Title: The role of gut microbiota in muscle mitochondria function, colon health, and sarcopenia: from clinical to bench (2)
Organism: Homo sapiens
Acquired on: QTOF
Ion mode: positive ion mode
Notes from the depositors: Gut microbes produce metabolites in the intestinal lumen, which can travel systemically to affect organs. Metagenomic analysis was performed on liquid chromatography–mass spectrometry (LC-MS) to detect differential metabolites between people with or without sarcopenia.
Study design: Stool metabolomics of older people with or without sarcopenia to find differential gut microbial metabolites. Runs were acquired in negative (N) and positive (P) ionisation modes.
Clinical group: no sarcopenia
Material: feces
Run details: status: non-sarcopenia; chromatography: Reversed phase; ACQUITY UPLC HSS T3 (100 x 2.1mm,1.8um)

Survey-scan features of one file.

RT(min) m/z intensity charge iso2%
3.94 205.101 1.3e3 - -
3.99 740.462 1.3e3 1 -
4.00 367.115 3.5e3 1 -
4.00 362.159 1.2e3 - -
4.01 494.238 2.1e3 1 -
4.01 202.050 1.2e3 - -
4.03 342.228 1.6e3 1 -
4.03 273.167 1.0e3 - -
4.05 521.136 3.3e3 1 32
4.05 508.217 1.7e3 1 -
4.08 146.060 2.1e4 1 -
4.08 130.065 3.7e3 1 -
4.08 206.081 1.3e3 - -
4.08 222.076 9.8e2 - -
4.08 244.028 1.2e3 - -
4.09 359.157 2.3e3 - -
4.09 337.172 1.2e3 - -
4.09 182.081 1.2e3 - -
4.12 243.090 3.2e3 - -
4.14 316.284 1.6e3 - -
4.15 253.143 9.9e2 - -
4.17 181.123 1.4e3 - -
4.18 239.126 9.7e2 - -
4.21 180.978 1.7e3 - -
4.23 330.300 4.0e3 1 -
4.28 218.212 1.9e4 1 -
4.37 185.116 1.1e5 1 -
4.37 163.133 2.0e4 1 -
4.37 107.070 7.2e3 - -
4.37 261.101 4.4e3 1 -
4.37 89.060 5.4e3 1 -
4.40 262.238 4.7e3 1 -
4.40 448.341 1.9e3 1 -
4.42 281.005 9.6e3 1 7
4.45 361.091 1.7e3 - -
4.48 237.154 1.8e5 1 1
4.48 178.117 4.4e4 1 -
4.48 473.300 2.5e4 1 3
4.48 259.136 2.5e4 1 1
4.48 177.110 2.2e4 - -
4.48 275.109 2.5e3 - -
4.48 220.127 2.3e3 - -
4.48 163.093 1.4e3 - -
4.48 495.281 1.4e3 - -
4.48 472.293 1.1e3 - -
4.49 236.147 4.4e3 - -
4.49 162.087 9.7e2 - -
4.50 176.102 3.3e3 - -
4.52 210.112 9.8e2 - -
4.56 371.161 2.9e3 1 -
4.56 219.117 1.1e3 - -
4.61 448.341 1.8e3 1 -
4.61 430.331 1.5e3 1 -
4.62 229.141 1.5e4 1 -
4.62 207.159 1.3e4 1 2
4.62 319.164 1.2e3 - -
4.62 303.170 1.1e3 - -
4.62 151.096 1.4e3 - -
4.62 224.185 1.1e3 - -
4.69 183.078 1.9e3 - -
4.69 205.059 1.4e3 - -
4.71 613.298 8.7e3 1 6
4.71 629.265 2.3e3 1 -
4.72 591.319 5.4e5 1 5
4.83 621.327 1.0e3 1 -
4.91 444.241 6.3e3 1 -
4.93 333.181 5.9e3 1 -
4.93 387.189 2.4e3 1 -
4.96 255.066 1.9e4 1 -
4.99 400.215 1.1e3 - -
5.00 256.964 2.1e3 - -
5.02 195.138 1.1e3 - -
5.03 311.052 1.0e3 - -
5.06 740.525 1.0e3 1 -
5.14 114.064 9.7e2 - -
5.15 307.096 8.5e4 1 2
5.15 243.134 9.1e3 1 -
5.15 329.077 5.8e3 1 -
5.15 635.164 2.2e3 - -
5.15 306.091 2.0e3 - -
5.15 162.032 1.9e3 - -
5.15 98.070 1.3e3 - -
5.16 259.097 9.9e2 - -
5.19 345.097 4.2e3 1 -
5.27 329.102 5.9e3 1 -
5.34 246.243 1.7e4 1 -
5.39 200.165 1.3e3 - -
5.40 276.159 1.9e3 1 -
5.40 216.196 1.1e3 - -
5.42 290.269 4.7e3 1 -
5.50 375.108 6.9e4 1 2
5.52 274.144 3.6e3 1 -
5.64 128.027 4.0e3 - -
5.64 130.024 1.1e3 - -
5.67 351.214 2.4e3 1 -
5.67 346.259 9.8e2 - -
5.69 405.118 1.2e3 - -
5.70 271.060 4.3e4 1 1
5.70 379.296 4.7e3 1 -
5.71 329.102 1.9e3 - -
5.75 471.183 2.2e3 1 -
5.75 466.227 2.1e3 - -
5.75 204.099 1.6e3 - -
5.76 373.274 2.8e3 1 -
5.76 591.316 2.1e3 1 -
5.76 839.561 1.4e3 - -
5.79 226.181 4.2e3 1 -
5.79 266.173 3.8e3 - -
5.80 244.190 2.9e3 1 -
5.80 428.246 2.7e3 - -
5.82 407.279 6.7e3 1 -
5.82 835.531 5.2e3 1 10
5.82 429.260 5.2e3 1 -
5.95 265.179 1.2e3 - -
5.97 305.172 9.5e2 - -
6.00 389.122 2.7e3 1 -
6.04 397.227 1.2e3 - -
6.08 359.113 4.4e4 1 2
6.15 333.181 1.6e3 - -
6.17 295.226 1.2e3 - -
6.18 839.563 2.1e4 1 6
6.18 817.581 1.1e4 1 7
6.18 373.273 4.1e3 1 -
6.18 799.569 2.7e3 1 -
6.18 355.262 1.3e3 1 -
6.18 431.276 9.6e2 - -
6.19 591.317 7.3e3 1 -
6.19 301.155 5.8e3 1 -
6.22 222.170 1.7e3 - -
6.23 227.126 1.5e5 1 1
6.23 87.045 5.9e4 1 -
6.23 205.144 2.0e4 1 -
6.23 303.111 2.0e3 - -
6.24 389.123 6.3e3 1 -
6.24 243.099 2.5e3 - -
6.27 250.112 2.4e3 - -
6.29 274.275 2.6e5 1 1
6.34 591.317 2.8e3 1 -
6.34 557.219 2.6e3 1 -
6.34 552.264 1.9e3 1 -
6.34 230.248 1.5e3 - -
6.35 318.301 6.4e4 1 1
6.35 835.532 1.9e4 1 7
6.35 407.279 1.3e4 1 -
6.35 429.261 4.5e3 1 -
6.35 830.575 4.5e3 1 -
6.35 389.269 1.9e3 1 -
6.35 813.548 1.3e3 1 -
6.35 353.246 1.0e3 - -
6.36 920.507 1.2e3 1 -
6.41 362.326 7.0e3 1 -
6.42 406.352 1.1e3 - -
6.45 335.219 9.8e2 - -
6.63 228.196 1.3e4 1 -
6.63 250.178 9.5e3 1 -
6.63 333.203 1.2e3 - -
6.70 328.248 9.3e2 - -
6.83 293.210 1.0e3 - -
6.83 185.115 3.3e3 - -
6.85 292.235 3.3e4 1 -
6.86 291.229 1.1e3 - -
6.87 699.283 3.0e3 1 -
6.88 424.306 7.5e3 1 -
6.88 426.322 1.7e4 1 -
6.88 815.564 2.1e3 1 -
6.88 371.258 9.5e2 - -
6.89 817.584 2.6e5 1 8
6.89 839.564 8.5e4 1 6
6.89 834.608 1.7e4 1 8
6.89 855.535 1.2e4 1 10
6.89 373.274 8.4e3 1 -
6.89 355.263 6.4e3 1 5
6.89 837.547 2.6e3 1 -
6.89 799.570 2.4e3 1 -
6.89 897.520 1.8e3 1 39
6.89 445.235 1.3e3 - -
6.89 447.249 1.3e3 - -
6.89 431.276 1.0e3 - -
6.91 924.538 1.9e3 1 19
6.94 591.317 2.7e3 - -
6.97 351.214 1.0e3 - -
6.97 293.210 1.3e3 - -
6.98 87.044 4.0e3 - -
6.98 205.143 1.4e3 - -
6.99 227.125 7.0e3 - -
7.06 593.331 5.7e3 1 6
7.06 615.313 4.3e3 1 -
7.06 346.258 9.4e2 - -
7.07 613.298 1.5e3 1 -
7.08 298.273 1.1e3 - -
7.10 358.294 2.2e3 1 -
7.11 189.091 1.1e3 - -
7.16 591.318 3.1e4 1 15
7.17 615.312 1.6e3 1 -
7.22 302.306 1.1e5 1 1
7.22 318.300 1.1e3 - -
7.26 346.332 1.8e4 1 -
7.27 258.280 1.0e3 - -
7.28 335.219 1.0e3 - -
7.32 390.357 1.5e3 - -
7.35 415.212 1.0e4 1 -
7.35 437.193 3.8e3 1 -
7.35 432.237 1.3e3 - -
7.35 453.167 1.1e3 - -
7.35 119.085 1.0e3 - -
7.41 333.203 1.2e3 - -
7.42 286.144 9.9e2 - -
7.46 269.211 1.2e3 - -
7.46 295.226 1.0e3 - -
7.49 581.238 1.2e3 1 -
7.54 300.290 1.1e3 - -
7.55 101.950 1.3e3 - -
7.57 393.287 1.5e5 1 1
7.57 376.260 5.7e4 1 1
7.57 398.242 4.8e4 1 2
7.57 773.492 1.1e4 1 6
7.57 414.215 2.5e3 - -
7.57 751.510 2.2e3 1 -
7.57 421.317 1.3e3 1 -
7.62 256.964 1.8e3 - -
7.65 291.193 1.4e3 - -
7.65 269.211 1.1e3 - -
7.71 460.269 2.0e3 1 -
7.72 415.213 1.2e5 1 2
7.72 432.239 7.8e4 1 2
7.72 437.194 4.4e4 1 2
7.72 453.168 1.5e4 1 6
7.72 119.085 7.7e3 1 -
7.72 851.396 3.4e3 1 -
7.72 281.138 3.1e3 1 -
7.72 135.081 2.0e3 - -
7.72 91.055 1.2e3 - -
7.72 473.264 1.2e3 1 -
7.75 446.253 1.2e3 - -
7.88 180.979 1.9e3 - -
7.94 209.154 1.6e3 - -
7.95 140.002 2.4e3 - -
7.96 415.211 5.4e3 1 -
7.96 437.193 4.8e3 1 -
8.00 321.240 9.7e2 - -
8.05 185.115 3.2e3 - -
8.09 415.211 7.4e3 1 -
8.09 432.238 1.1e3 - -
8.10 437.193 4.2e3 1 -
8.12 357.279 3.6e4 1 2
8.12 785.591 4.1e3 1 11
8.12 807.572 4.1e3 1 -
8.12 415.281 2.0e3 - -
8.12 892.550 1.5e3 1 -
8.12 375.289 1.1e3 - -
8.18 330.337 5.1e4 1 1
8.20 374.363 1.5e4 1 -
8.25 418.389 1.4e3 1 -
8.36 420.341 9.0e3 1 7
8.36 875.694 5.5e3 - -
8.36 876.699 5.2e3 1 10
8.36 438.352 4.1e3 1 11
8.36 419.334 3.6e3 - -
8.36 460.333 2.1e3 1 -
8.36 898.680 1.5e3 1 -
8.36 897.675 1.4e3 - -
8.36 476.304 1.1e3 1 -
8.39 297.242 2.0e3 1 -
8.39 314.269 1.0e3 - -
8.40 281.247 1.2e3 - -
8.45 180.979 1.5e3 - -
8.46 356.352 2.5e3 1 -
8.52 437.193 1.0e3 - -
8.64 223.170 2.2e4 1 -
8.64 245.151 1.5e3 - -
8.64 337.235 1.1e3 - -
8.65 319.224 2.2e3 1 -
8.69 454.292 1.7e3 1 -
8.71 400.342 1.5e3 - -
8.77 496.340 2.3e4 1 2
8.77 518.322 5.3e3 1 -
9.04 104.993 1.2e3 - -
9.20 358.368 2.5e3 1 -
9.25 279.232 1.3e3 - -
9.35 510.355 2.4e3 1 -
9.57 301.141 9.5e2 - -
9.58 597.294 2.4e3 1 -
9.84 429.318 1.2e3 - -
9.84 283.263 1.0e3 - -
9.85 345.237 1.8e3 1 -
9.87 623.310 1.6e3 1 -
9.89 349.273 1.3e3 - -
9.93 324.290 6.9e3 1 -
9.96 590.308 1.8e3 - -
9.98 524.370 1.8e3 1 -
10.07 455.334 1.8e3 1 -
10.07 600.467 1.5e3 1 -
10.08 556.441 1.7e3 1 -
10.10 590.309 8.8e3 1 6
10.12 384.253 3.0e3 1 -
10.13 512.415 2.1e3 1 -
10.17 473.344 1.2e3 - -
10.17 468.389 2.1e3 1 -
10.17 429.319 1.6e3 1 -
10.18 424.364 2.1e3 1 -
10.19 441.373 8.2e3 1 -
10.19 423.362 1.4e3 - -
10.24 590.309 3.4e3 - -
10.27 623.310 1.4e3 1 -
10.34 280.263 2.7e3 1 -
10.39 300.289 1.5e3 - -
10.61 658.508 2.0e3 - -
10.64 614.483 2.6e3 1 -
10.66 326.305 3.5e3 1 -
10.67 575.412 9.7e2 - -
10.68 570.457 4.3e3 1 -
10.71 531.386 1.2e3 1 -
10.71 526.431 5.1e3 1 -
10.71 560.368 1.3e3 1 -
10.73 538.387 7.2e3 1 6
10.73 482.405 5.8e3 1 -
10.74 487.360 2.2e3 - -
10.75 443.334 3.5e3 - -
10.76 438.379 4.9e3 1 -
10.77 394.353 2.6e3 1 -
10.78 399.308 1.7e3 - -
10.83 256.264 2.0e3 - -
10.89 600.416 1.9e3 1 -
10.94 531.273 1.5e3 1 -
11.04 282.280 1.7e4 1 -
11.10 628.498 1.1e3 1 -
11.15 584.472 1.4e3 - -
11.17 540.446 2.0e3 1 -
11.18 496.420 2.4e3 1 -
11.20 452.394 2.1e3 1 -
11.29 457.349 1.5e3 1 -
11.31 408.368 1.3e3 - -
11.54 427.357 2.4e3 1 -
11.54 485.360 1.2e3 1 -
11.56 338.342 5.5e3 1 -
11.69 334.310 1.7e3 1 -
12.03 529.889 1.2e3 1 -
12.07 227.125 4.0e3 1 -
12.07 185.115 2.5e3 - -
12.07 107.967 1.9e3 - -
12.07 80.948 1.2e3 - -
12.07 469.329 1.0e3 - -
12.09 268.999 2.5e4 1 -
12.09 104.993 1.4e4 - -
12.09 186.995 8.9e3 - -
12.09 104.108 8.0e3 - -
12.10 284.973 5.9e3 - -
12.10 433.004 5.6e3 - -
12.10 351.002 4.9e3 - -
12.10 515.007 3.6e3 - -
12.10 448.978 2.6e3 - -
12.10 366.975 2.2e3 - -
12.10 202.969 1.3e3 - -
12.12 344.984 3.4e3 - -
12.13 262.981 4.7e3 - -
12.13 247.004 1.6e3 - -
12.13 180.979 6.0e3 - -
12.13 124.024 3.0e3 - -
12.13 322.990 2.8e3 - -
12.13 420.970 2.5e3 - -
12.13 82.998 9.8e2 - -
12.14 338.968 9.9e3 - -
12.14 240.987 4.5e3 1 13
12.14 282.013 1.1e3 - -
12.14 480.978 9.6e2 - -
12.15 398.976 1.7e3 - -
12.16 496.956 3.4e3 1 -
12.16 260.957 1.6e3 - -
12.16 158.997 1.3e3 - -
12.17 256.965 6.4e4 1 1
12.17 98.976 4.3e4 1 -
12.17 414.954 1.7e4 1 4
12.17 140.002 1.1e4 1 -
12.17 572.942 5.9e3 1 8
12.17 157.018 3.4e3 - -
12.17 297.991 2.8e3 - -
12.17 730.930 1.3e3 - -
12.17 654.944 1.1e3 - -
12.17 315.006 1.1e3 - -
12.18 274.937 3.2e3 1 40
12.18 432.926 1.3e3 - -
12.18 157.975 4.5e3 - -
12.18 159.970 1.8e3 - -
12.20 98.962 1.3e3 - -
12.35 104.993 1.2e3 - -
12.38 185.115 2.9e3 - -
12.46 163.133 1.5e3 - -
12.49 256.964 1.7e3 - -
12.49 180.979 1.7e3 - -
12.62 124.024 9.7e2 - -
12.78 136.922 1.1e3 - -
12.79 177.948 1.6e3 - -
12.99 105.954 1.8e3 - -
13.06 103.956 4.1e3 - -
13.57 98.962 1.2e3 - -
